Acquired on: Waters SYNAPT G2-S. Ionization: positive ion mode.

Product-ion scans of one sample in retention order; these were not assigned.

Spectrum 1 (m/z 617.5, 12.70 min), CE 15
# dominant
617.5
# minor
208.3 523.4 575.1 617.5
# trace
99.1 173.1 186.1 265.3 284.4 528.6 552.3 575.1 598.6

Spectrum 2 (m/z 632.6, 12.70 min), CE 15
# dominant
264.3
# major
265.3 632.6
# minor
252.3 282.3
# trace
283.3

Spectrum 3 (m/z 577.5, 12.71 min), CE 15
# dominant
577.5
# minor
81.1 121.1
# trace
67.1 79.1 83.1 99.1 109.1 135.1 194.5 247.2 491.9 558.7 577.4

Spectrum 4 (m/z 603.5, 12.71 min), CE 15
# dominant
603.5
# minor
71.1 93.1 95.1 192.0 247.2 264.1 265.3 341.1
# trace
107.1 167.1 222.1 341.1 405.4

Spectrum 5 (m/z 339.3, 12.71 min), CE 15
# dominant
94.1 339.3
# major
116.3 140.1 158.1 240.2 257.1 291.1 339.3
# minor
112.0 171.0 181.1 192.1 243.1

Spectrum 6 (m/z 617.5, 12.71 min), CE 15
# dominant
617.5
# minor
523.4
# trace
165.1 169.1 219.0 227.2 265.3 340.3 484.5 492.3 521.3 564.3 575.1 617.7

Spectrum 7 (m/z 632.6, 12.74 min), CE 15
# dominant
264.3
# major
265.3 282.3 632.6
# minor
252.3 283.3
# trace
253.3 266.3 614.6 617.4

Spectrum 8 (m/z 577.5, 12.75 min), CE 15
# dominant
577.5
# minor
93.1 95.1 109.1
# trace
83.1 94.1 135.1 147.1 247.2 248.3 265.3 265.3 479.2 577.6

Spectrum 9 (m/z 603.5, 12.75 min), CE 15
# dominant
603.5
# minor
93.1 95.1 192.0 204.1 247.2 264.1 265.3
# trace
67.1 144.4 222.1 266.3 368.4 603.6

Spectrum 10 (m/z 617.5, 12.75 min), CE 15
# dominant
617.5
# minor
575.1
# trace
133.4 227.2 333.3 370.9 393.1 453.4 486.8 523.4 523.4 540.8 617.3 617.5

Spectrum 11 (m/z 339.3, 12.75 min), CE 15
# dominant
91.1 93.1 105.1 135.1 144.1 145.1 200.1 209.8 339.3
# major
85.1 121.1 133.0 162.1 203.1

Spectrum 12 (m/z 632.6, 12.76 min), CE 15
# dominant
264.3
# major
265.3 632.6
# minor
252.3 282.3
# trace
282.3 283.3 614.6 615.6

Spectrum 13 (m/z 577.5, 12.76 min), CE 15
# dominant
577.5
# minor
81.1
# trace
67.1 71.1 83.1 95.1 109.1 149.1 170.3 239.2 247.2 369.9 421.1 577.5

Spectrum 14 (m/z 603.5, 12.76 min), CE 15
# dominant
603.5
# minor
79.1 95.1 107.1 109.1 135.1 192.0 264.1 265.3 341.1 573.0
# trace
121.1 264.1 603.5

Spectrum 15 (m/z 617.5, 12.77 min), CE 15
# dominant
617.5
# minor
575.1
# trace
73.0 185.1 227.1 235.1 267.1 313.3 329.2 371.3 454.4 523.4 576.1 617.3

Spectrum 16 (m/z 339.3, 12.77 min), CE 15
# dominant
136.1 339.3
# major
81.0 93.1 121.1 182.0 191.2 203.0 216.9 232.9 252.1 274.6 300.1 325.2

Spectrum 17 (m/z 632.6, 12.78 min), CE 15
# dominant
264.3
# major
265.3 632.6
# minor
252.3 282.3
# trace
253.3 368.4 614.6

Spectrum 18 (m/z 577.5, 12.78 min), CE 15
# dominant
577.5
# minor
149.1
# trace
67.1 81.1 109.1 111.1 119.0 135.1 363.6 376.2 407.2 490.8 575.6 577.4

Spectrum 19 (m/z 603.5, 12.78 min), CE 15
# dominant
603.5
# minor
123.1 137.1 264.1 265.3
# trace
69.1 81.1 93.1 95.1 149.1 162.1 173.9 247.2 341.1

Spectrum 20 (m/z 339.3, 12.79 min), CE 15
# dominant
81.1 83.1 93.1 95.1 135.1 213.9 248.9 296.3 299.0 325.1 339.3
# major
123.1 135.1 282.9

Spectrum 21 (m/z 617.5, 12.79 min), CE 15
# dominant
617.5
# minor
74.6
# trace
99.0 135.1 311.3 313.3 361.3 378.8 480.8 523.4 565.2 575.1 598.9 617.3

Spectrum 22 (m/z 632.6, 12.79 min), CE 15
# dominant
264.3
# major
265.3 632.6
# minor
252.3 282.3
# trace
266.3 283.3 614.6 614.6 615.6

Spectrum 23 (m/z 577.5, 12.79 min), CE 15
# dominant
577.5
# minor
95.1 265.3
# trace
81.1 93.1 107.1 109.1 184.1 247.2 249.0 337.2 405.1 577.3 577.4

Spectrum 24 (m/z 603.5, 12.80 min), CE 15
# dominant
603.5
# minor
109.1 135.1 192.0
# trace
69.1 97.1 105.1 107.1 217.1 243.1 247.2 264.1 341.1 352.2

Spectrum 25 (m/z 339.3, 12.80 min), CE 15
# dominant
112.1 285.3 339.3
# major
81.1 107.1 109.1 111.1 165.1 177.1 195.0 248.1 281.1 293.2 325.2

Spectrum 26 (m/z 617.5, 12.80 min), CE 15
# dominant
617.5
# minor
575.1
# trace
137.1 194.2 267.3 297.2 313.3 320.2 331.1 339.3 493.8 527.5 555.8 617.4

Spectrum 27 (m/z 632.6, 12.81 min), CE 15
# dominant
264.3
# major
265.3
# minor
252.3 252.3 282.3 614.6 632.6
# trace
253.3 264.7 266.3 283.3

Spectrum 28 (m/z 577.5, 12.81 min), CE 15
# dominant
577.5
# minor
80.8 80.9
# trace
81.1 97.9 108.1 121.1 135.1 149.1 163.1 247.2 266.3 532.8 577.4

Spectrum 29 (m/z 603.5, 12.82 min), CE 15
# dominant
603.5
# minor
121.1 251.9 264.1 265.3
# trace
81.1 95.1 109.1 192.0 259.4 341.1 341.1 483.4 603.3

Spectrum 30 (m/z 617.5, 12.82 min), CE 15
# dominant
617.5
# minor
134.1 138.4 575.1 576.1
# trace
227.2 261.1 265.3 271.1 339.3 372.1 379.4 523.4 617.9

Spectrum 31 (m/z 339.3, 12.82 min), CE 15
# dominant
169.1 178.1 309.4 339.3
# major
139.1 148.1 151.1 185.5 195.0 223.1 227.4 253.6 265.3 339.2

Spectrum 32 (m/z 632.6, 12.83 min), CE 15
# dominant
264.3
# major
265.3 632.6
# minor
252.3 282.3
# trace
93.1 107.1 253.3 266.3 283.3 614.6 615.6

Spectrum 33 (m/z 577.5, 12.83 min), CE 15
# dominant
577.5
# minor
95.1
# trace
83.1 97.1 107.1 109.1 135.1 137.1 166.9 265.3 268.1 353.3 397.1 577.4

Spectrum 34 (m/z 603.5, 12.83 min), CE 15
# dominant
603.5
# minor
95.1 135.1 170.1 341.1
# trace
122.9 129.1 149.1 192.0 210.1 264.1 303.3 324.3 407.2

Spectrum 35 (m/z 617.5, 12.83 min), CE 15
# dominant
617.5
# minor
264.3
# trace
128.0 171.1 217.1 308.9 338.3 352.3 523.4 523.4 575.1 575.1 617.2 617.4

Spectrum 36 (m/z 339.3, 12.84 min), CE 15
# dominant
83.1 93.1 99.0 107.1 142.1 173.1 255.2 339.3
# major
81.1 152.2 185.0 198.1 239.0 243.1

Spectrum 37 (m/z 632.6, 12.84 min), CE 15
# dominant
264.3
# major
265.3 632.6
# minor
252.3 266.3 282.3
# trace
614.6

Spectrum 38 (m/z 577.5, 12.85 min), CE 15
# dominant
577.5
# minor
81.1 135.1
# trace
69.1 77.1 93.1 95.1 109.1 121.1 265.3 265.3 427.4 549.3 577.4

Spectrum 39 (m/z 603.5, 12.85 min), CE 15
# dominant
603.5
# minor
95.1 124.9 149.1 237.2 239.2 299.3 341.1
# trace
105.1 135.1 248.3 253.3 541.0 603.3

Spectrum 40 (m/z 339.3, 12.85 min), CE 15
# dominant
339.3
# major
83.1 149.1 186.9 238.1 250.5
# minor
96.1 107.1 145.1 192.0 206.9 217.2 266.3 314.3

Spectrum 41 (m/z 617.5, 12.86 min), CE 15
# dominant
617.5
# trace
163.2 182.1 264.3 296.2 352.3 424.6 444.3 490.9 516.5 545.2 575.1 576.1 617.5

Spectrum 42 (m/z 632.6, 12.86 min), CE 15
# dominant
264.3
# major
265.3 632.6
# minor
252.3 282.3
# trace
266.3 283.3 368.4 602.6 615.6

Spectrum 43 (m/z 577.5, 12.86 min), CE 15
# dominant
577.5
# minor
95.1
# trace
67.1 81.1 101.5 110.1 121.1 123.1 137.1 205.2 266.3 509.3 534.1 553.9

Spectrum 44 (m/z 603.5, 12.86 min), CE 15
# dominant
603.5
# minor
67.1 81.1 135.1 264.1 265.3 341.1
# trace
93.1 95.1 121.1 192.0 247.2 249.1 264.3

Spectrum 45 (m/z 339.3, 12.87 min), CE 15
# dominant
93.1 339.3
# major
95.1 98.1 111.1 143.1 178.1 199.9 202.1 240.2 244.1 311.2 331.1 339.3

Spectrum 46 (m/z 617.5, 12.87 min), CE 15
# dominant
617.5
# trace
216.9 261.1 283.3 301.7 339.3 375.7 385.1 528.3 575.1 600.9 617.3 617.4 617.6

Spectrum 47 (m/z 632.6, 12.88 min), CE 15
# dominant
264.3
# major
265.3 632.6
# minor
252.3 282.3
# trace
266.3 282.3 283.3 614.6

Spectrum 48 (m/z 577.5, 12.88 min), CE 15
# dominant
577.5
# minor
95.1 135.1 265.3
# trace
67.1 81.1 109.1 109.1 121.1 137.1 165.2 239.2 289.9 313.3

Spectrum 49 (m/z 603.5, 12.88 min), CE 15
# dominant
603.5
# minor
95.1 121.1 135.1 192.0 265.3 341.1
# trace
91.1 93.1 97.1 217.1 262.4 368.9 603.4

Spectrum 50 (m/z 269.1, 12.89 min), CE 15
# dominant
184.0 213.0 241.1 269.1
# major
197.0 225.0 242.1
# minor
152.1 165.1 185.0 226.0 238.0 239.1 253.1

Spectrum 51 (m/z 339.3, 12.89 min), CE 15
# dominant
109.1 339.3
# major
95.1 121.1 135.1 163.1 297.3
# minor
147.1 162.1 163.2 181.1 217.2 237.0 325.2

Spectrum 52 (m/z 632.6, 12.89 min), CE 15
# dominant
264.3
# major
265.3
# minor
252.3 282.3 632.6 632.6
# trace
283.3

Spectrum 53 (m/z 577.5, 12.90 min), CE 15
# dominant
577.5
# minor
95.1
# trace
69.1 81.1 107.1 135.1 163.1 339.3 363.3 452.3 470.5 532.3 577.4 577.5

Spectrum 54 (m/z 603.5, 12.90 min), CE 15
# dominant
603.5
# minor
264.1 341.1 559.2
# trace
95.1 109.1 114.3 192.0 222.1 247.2 252.3 265.3 266.3 532.2

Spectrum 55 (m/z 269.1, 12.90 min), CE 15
# dominant
213.0 241.1 269.1
# major
184.0 197.0 225.0
# minor
152.1 193.1 214.0 226.0 239.1 240.1 242.1 253.1

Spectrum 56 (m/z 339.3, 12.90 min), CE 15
# dominant
81.1 135.1 187.6 339.3
# major
110.0 110.1 119.9 123.1 177.1 180.1 226.1 262.1 270.1 307.0

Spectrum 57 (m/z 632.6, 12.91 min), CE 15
# dominant
264.3
# major
632.6
# minor
252.3 265.3 282.3
# trace
283.3

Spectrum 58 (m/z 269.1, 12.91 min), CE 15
# dominant
213.0 241.1 269.1
# major
184.0 197.0 225.0 226.0
# minor
185.0 212.0 214.0 239.1 240.1 242.1 253.1

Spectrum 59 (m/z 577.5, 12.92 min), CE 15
# dominant
577.5
# minor
67.1
# trace
81.1 95.1 111.2 123.1 135.1 149.1 209.4 247.2 265.3 266.3 577.2 577.3

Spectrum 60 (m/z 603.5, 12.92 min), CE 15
# dominant
603.5
# minor
93.1 95.1 135.1 192.0 264.1 265.3 341.1
# trace
81.1 109.1 121.1 247.2 266.3 323.1

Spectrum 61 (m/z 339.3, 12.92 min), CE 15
# dominant
93.1 339.3
# major
65.0 91.1 120.1 136.1 149.1 157.1 160.1 179.9 221.1 258.1 267.1 339.3

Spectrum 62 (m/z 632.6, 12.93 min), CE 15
# dominant
264.3
# major
265.3
# minor
252.3 282.3 632.6
# trace
253.3 266.3 283.3

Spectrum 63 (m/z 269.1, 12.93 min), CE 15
# dominant
213.0 241.1 269.1
# major
184.0 197.0 225.0 226.0
# minor
165.1 193.1 198.0 212.0 214.0 239.1 242.1

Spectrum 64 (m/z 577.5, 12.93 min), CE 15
# dominant
577.5
# trace
81.1 83.1 95.1 109.1 121.1 123.1 136.1 191.2 239.2 247.2 265.3 436.9 559.8

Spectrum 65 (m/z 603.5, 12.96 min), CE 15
# dominant
603.5
# minor
93.1 95.1 135.1 192.0 264.1 341.1 430.0 539.6
# trace
99.1 109.1 293.3 323.1 603.3

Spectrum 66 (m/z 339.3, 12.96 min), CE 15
# dominant
79.1 93.0 107.1 111.1 111.1 121.1 125.1 144.1 202.1 204.0 209.2 247.9 269.1 301.2

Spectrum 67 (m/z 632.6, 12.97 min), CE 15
# dominant
264.3
# major
265.3 632.6
# minor
252.3 282.3 614.6
# trace
253.3 283.3 368.4

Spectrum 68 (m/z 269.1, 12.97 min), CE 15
# dominant
184.0 213.0 241.1 269.1
# major
197.0 225.0 226.0 239.1
# minor
193.1 197.0 238.1 240.1 242.1 253.1

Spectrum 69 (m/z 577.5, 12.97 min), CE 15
# dominant
577.5
# minor
135.1 550.8
# trace
69.1 81.1 108.1 109.1 121.1 137.1 265.3 548.3 572.6 577.4 577.4

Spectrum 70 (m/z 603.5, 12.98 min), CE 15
# dominant
603.5
# minor
83.1 93.1 135.1 149.1 192.0 264.1 265.3 341.1
# trace
121.1 179.2 252.3 466.2 603.5

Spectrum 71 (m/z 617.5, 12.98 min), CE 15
# dominant
617.5
# trace
99.1 141.8 142.0 146.7 215.1 227.2 255.5 272.1 386.9 421.9 494.0 548.6 575.1

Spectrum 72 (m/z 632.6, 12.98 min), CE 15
# dominant
264.3
# major
265.3 632.6
# minor
252.3 282.3
# trace
253.3 266.3 614.6 615.6

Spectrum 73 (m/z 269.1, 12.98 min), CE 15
# dominant
184.0 213.0 241.1 269.1
# major
197.0 225.0 226.0 240.1
# minor
165.1 185.0 212.0 214.0 242.1 253.1

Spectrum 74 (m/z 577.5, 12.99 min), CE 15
# dominant
577.5
# minor
95.1 109.1 577.4
# trace
55.1 81.1 93.1 97.1 109.1 123.1 131.1 135.1 149.1 265.3

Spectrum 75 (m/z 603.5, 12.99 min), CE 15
# dominant
603.5
# minor
265.3 341.1
# trace
69.1 93.1 95.1 103.1 123.1 166.1 205.2 247.2 383.1 406.2 603.5

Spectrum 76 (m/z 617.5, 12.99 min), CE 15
# dominant
617.5
# minor
575.1
# trace
91.1 121.1 173.0 227.2 264.3 361.3 385.8 430.9 491.2 523.4 576.1 617.4

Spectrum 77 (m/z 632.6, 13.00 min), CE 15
# dominant
264.3
# major
265.3 632.6
# minor
252.3 282.3
# trace
266.3 283.3

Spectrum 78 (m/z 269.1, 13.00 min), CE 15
# dominant
184.0 213.0 241.1 269.1
# major
197.0 225.0 226.0
# minor
165.1 185.0 193.1 214.0 239.1 240.1 242.1

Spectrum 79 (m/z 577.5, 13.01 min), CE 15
# dominant
577.5
# minor
95.1
# trace
67.1 81.1 91.1 109.1 149.1 227.2 265.3 282.3 412.2 476.6 577.4 577.6

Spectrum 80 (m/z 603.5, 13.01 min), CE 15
# dominant
603.5
# minor
67.1 135.1 247.2 341.1
# trace
94.1 103.1 121.1 192.0 222.1 250.3 265.3 265.3 449.4

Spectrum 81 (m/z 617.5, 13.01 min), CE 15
# dominant
617.5
# trace
83.1 93.1 161.0 317.2 325.1 329.7 447.2 495.4 523.4 573.3 575.1 576.1 609.1

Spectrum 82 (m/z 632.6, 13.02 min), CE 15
# dominant
264.3
# major
265.3 632.6
# minor
252.3 282.3
# trace
135.1 253.3

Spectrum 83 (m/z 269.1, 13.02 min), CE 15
# dominant
184.0 197.0 213.0 241.1 269.1
# major
185.0 225.0 226.0 239.1 240.1 253.1
# minor
165.1 214.0 243.1

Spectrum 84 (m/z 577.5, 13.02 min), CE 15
# dominant
577.5
# minor
123.1
# trace
67.1 93.1 95.1 97.1 109.1 135.1 265.3 321.2 483.3 499.7 554.2 577.5

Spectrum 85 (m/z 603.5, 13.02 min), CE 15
# dominant
603.5
# minor
81.1 95.1 121.1 192.0 247.2 264.1 265.3 341.1 603.3
# trace
93.1 137.1 137.1 323.1

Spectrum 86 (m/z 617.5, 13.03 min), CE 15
# dominant
617.5
# trace
88.5 96.6 121.1 203.3 227.2 250.8 264.3 272.9 294.2 394.7 474.9 523.4 575.1

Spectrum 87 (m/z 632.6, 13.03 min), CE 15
# dominant
264.3
# major
632.6
# minor
252.3 265.3 282.3
# trace
283.3 614.6

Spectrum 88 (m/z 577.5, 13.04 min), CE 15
# dominant
577.5
# minor
109.1 265.3
# trace
67.1 79.1 93.1 95.1 96.1 110.1 121.1 123.1 205.2 291.8 577.4

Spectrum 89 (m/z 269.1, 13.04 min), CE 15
# dominant
213.0 241.1 269.1
# major
184.0 197.0 214.0 225.0 226.0 239.1 242.1
# minor
185.0 193.1 212.0 253.1

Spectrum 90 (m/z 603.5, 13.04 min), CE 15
# dominant
603.5
# minor
121.1 192.0 265.3 341.1
# trace
91.1 95.1 107.1 113.1 147.1 205.2 243.1 264.1 264.3

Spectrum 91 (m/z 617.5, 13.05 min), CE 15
# dominant
617.5
# trace
265.3 296.2 339.3 357.3 409.6 419.2 457.2 514.2 517.3 575.1 587.1 593.4 617.4
